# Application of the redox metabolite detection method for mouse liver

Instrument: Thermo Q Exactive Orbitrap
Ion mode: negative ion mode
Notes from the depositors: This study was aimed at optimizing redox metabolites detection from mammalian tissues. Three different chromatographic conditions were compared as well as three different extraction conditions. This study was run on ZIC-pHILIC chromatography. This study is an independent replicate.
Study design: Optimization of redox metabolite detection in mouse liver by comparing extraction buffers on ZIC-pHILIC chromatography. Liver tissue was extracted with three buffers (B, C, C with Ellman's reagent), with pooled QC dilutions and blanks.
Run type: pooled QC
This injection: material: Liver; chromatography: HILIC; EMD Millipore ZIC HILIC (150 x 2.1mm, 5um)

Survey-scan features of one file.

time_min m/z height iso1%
4.26 83.014 2.4e4 -
4.26 179.056 2.2e4 -
4.26 162.982 1.9e4 -
4.29 218.103 1.3e5 -
4.29 133.066 3.3e4 -
4.29 131.071 3.3e4 -
4.29 212.075 2.7e4 -
4.29 295.228 2.1e4 -
4.29 173.118 2.1e4 -
4.29 298.047 1.8e4 -
4.29 236.105 1.8e4 -
4.29 167.058 1.7e4 -
4.29 299.045 1.7e4 -
4.34 171.066 5.9e4 -
4.34 127.040 3.5e4 -
4.34 257.996 3.4e4 -
4.34 238.128 2.7e4 -
4.34 253.145 2.6e4 -
4.34 100.040 2.1e4 -
4.34 109.041 1.9e4 -
4.34 72.993 1.8e4 -
4.34 189.004 1.6e4 -
4.36 223.134 2.8e4 -
4.36 221.182 2.8e4 -
4.36 94.984 2.4e4 -
4.36 136.974 2.2e4 -
4.39 257.967 3.1e4 -
4.39 182.010 3.1e4 -
4.39 141.056 2.9e4 -
4.39 297.280 2.1e4 -
4.39 304.978 2.1e4 -
4.39 335.017 2.0e4 -
4.39 116.035 1.8e4 -
4.39 236.078 1.6e4 -
4.39 166.051 1.6e4 -
4.41 114.936 8.8e4 -
4.41 116.080 4.1e4 -
4.41 460.331 3.4e4 -
4.41 180.034 2.8e4 -
4.41 94.993 2.2e4 -
4.41 94.984 2.2e4 -
4.41 83.014 2.1e4 -
4.41 310.178 1.8e4 -
4.44 137.036 5.2e4 -
4.44 213.150 3.0e4 -
4.44 112.040 3.0e4 -
4.44 199.134 2.7e4 -
4.44 197.958 2.6e4 -
4.44 163.076 2.4e4 -
4.44 94.977 2.3e4 -
4.44 397.227 2.2e4 -
4.44 113.097 2.1e4 -
4.44 123.045 2.0e4 -
4.44 260.929 1.9e4 -
4.44 130.993 1.9e4 -
4.44 251.096 1.9e4 -
4.44 339.327 1.9e4 -
4.44 257.925 1.9e4 -
4.44 270.042 1.7e4 -
4.44 251.201 1.6e4 -
4.46 259.955 1.9e4 -
4.46 179.989 8.5e4 -
4.46 135.045 6.5e4 -
4.46 266.151 5.4e4 -
4.46 137.941 3.8e4 -
4.46 298.156 3.3e4 -
4.46 244.985 3.0e4 -
4.46 421.227 1.8e4 -
4.46 482.348 1.6e4 -
4.49 73.029 1.4e5 -
4.49 105.936 7.7e4 -
4.49 340.204 7.5e4 -
4.49 187.061 2.8e4 -
4.49 149.061 2.4e4 -
4.49 311.995 2.0e4 -
4.49 191.129 1.9e4 -
4.49 166.957 1.8e4 -
4.51 364.999 2.9e4 -
4.51 273.006 7.1e4 -
4.51 217.020 3.3e4 -
4.51 93.019 2.2e4 -
4.51 295.264 1.8e4 -
4.51 629.150 1.6e4 -
4.53 364.989 5.7e4 16
4.53 276.932 3.3e4 -
4.53 371.066 2.9e4 13
4.54 258.921 7.3e4 -
4.54 116.960 7.0e4 -
4.54 319.003 4.4e4 -
4.54 424.968 3.8e4 -
4.54 123.009 3.4e4 -
4.54 162.093 2.7e4 -
4.54 125.097 2.6e4 -
4.54 490.939 2.1e4 -
4.54 464.991 1.9e4 -
4.54 94.030 1.8e4 -
4.54 247.170 1.7e4 -
4.54 553.004 1.6e4 -
4.56 313.165 2.4e4 -
4.56 335.017 1.6e4 -
4.56 758.971 8.0e4 37
4.56 221.118 2.7e4 -
4.56 242.176 2.4e4 -
4.56 170.020 2.2e4 -
4.56 170.082 2.1e4 -
4.56 327.190 1.9e4 -
4.56 196.040 1.9e4 -
4.56 173.958 1.9e4 -
4.56 77.970 1.8e4 -
4.56 183.139 1.8e4 -
4.59 269.039 1.3e5 -
4.59 245.015 1.1e5 18
4.59 384.975 1.1e5 -
4.59 106.996 3.3e4 -
4.59 126.986 3.2e4 -
4.59 425.989 2.9e4 -
4.59 273.998 2.8e4 -
4.59 86.000 2.8e4 -
4.59 726.997 2.6e4 -
4.59 80.012 2.4e4 -
4.59 126.092 1.8e4 -
4.61 181.051 1.1e5 -
4.61 145.051 1.1e5 -
4.61 125.900 3.6e4 -
4.61 149.995 3.4e4 -
4.61 194.906 3.4e4 -
4.61 197.155 2.7e4 -
4.61 394.987 2.4e4 -
4.61 145.087 2.2e4 -
4.61 211.145 2.2e4 -
4.61 193.008 2.1e4 -
4.61 277.217 1.8e4 -
4.61 295.228 1.7e4 -
4.61 416.093 1.6e4 -
4.61 163.004 1.6e4 -
4.64 130.051 3.3e4 -
4.64 213.015 2.6e4 -
4.64 139.077 2.3e4 -
4.64 93.018 2.0e4 -
4.64 250.152 1.8e4 -
4.64 130.993 1.7e4 -
4.66 154.015 3.0e4 -
4.66 163.040 2.3e4 -
4.66 149.010 2.1e4 -
4.66 385.979 2.1e4 -
4.66 199.983 2.1e4 -
4.66 820.574 2.1e4 -
4.66 418.943 1.6e4 -
4.69 220.147 4.3e4 -
4.69 260.987 2.5e4 -
4.69 257.995 1.9e4 -
4.69 235.134 1.8e4 -
4.69 96.960 1.6e4 -
4.69 305.249 1.6e4 -
4.71 414.096 4.4e4 -
4.71 353.201 3.7e4 -
4.71 196.029 2.3e4 -
4.71 123.045 2.1e4 -
4.71 236.125 1.7e4 -
4.74 213.186 1.0e5 -
4.74 197.032 5.5e4 -
4.74 239.140 5.5e4 -
4.74 83.014 2.8e4 -
4.74 144.976 2.6e4 -
4.74 236.174 2.5e4 -
4.74 275.168 1.6e4 -
4.77 262.153 4.1e4 -
4.77 207.012 3.8e4 -
4.77 294.135 3.0e4 -
4.77 167.108 2.8e4 -
4.77 293.143 2.2e4 -
4.77 254.698 1.9e4 -
4.77 395.390 1.7e4 -
4.79 223.077 2.8e4 -
4.79 197.155 2.3e4 -
4.79 583.270 2.2e4 -
4.79 86.025 2.0e4 -
4.79 200.018 1.8e4 -
4.79 197.082 1.7e4 -
4.82 396.971 5.8e4 -
4.82 212.075 2.7e4 -
4.82 112.040 2.4e4 -
4.82 295.207 2.0e4 -
4.82 139.040 2.0e4 -
4.82 291.160 1.7e4 -
4.84 221.155 2.5e4 -
4.84 307.264 2.5e4 -
4.87 267.143 2.9e4 -
4.87 244.066 1.9e4 -
4.89 279.039 7.1e4 -
4.89 509.218 3.8e4 25
4.89 321.011 2.4e4 -
4.89 169.135 2.3e4 -
4.89 183.139 2.3e4 -
4.89 167.058 2.2e4 -
4.89 206.163 2.1e4 -
4.89 179.056 1.9e4 -
4.89 266.047 1.9e4 -
4.89 490.875 1.8e4 -
4.89 196.979 1.6e4 -
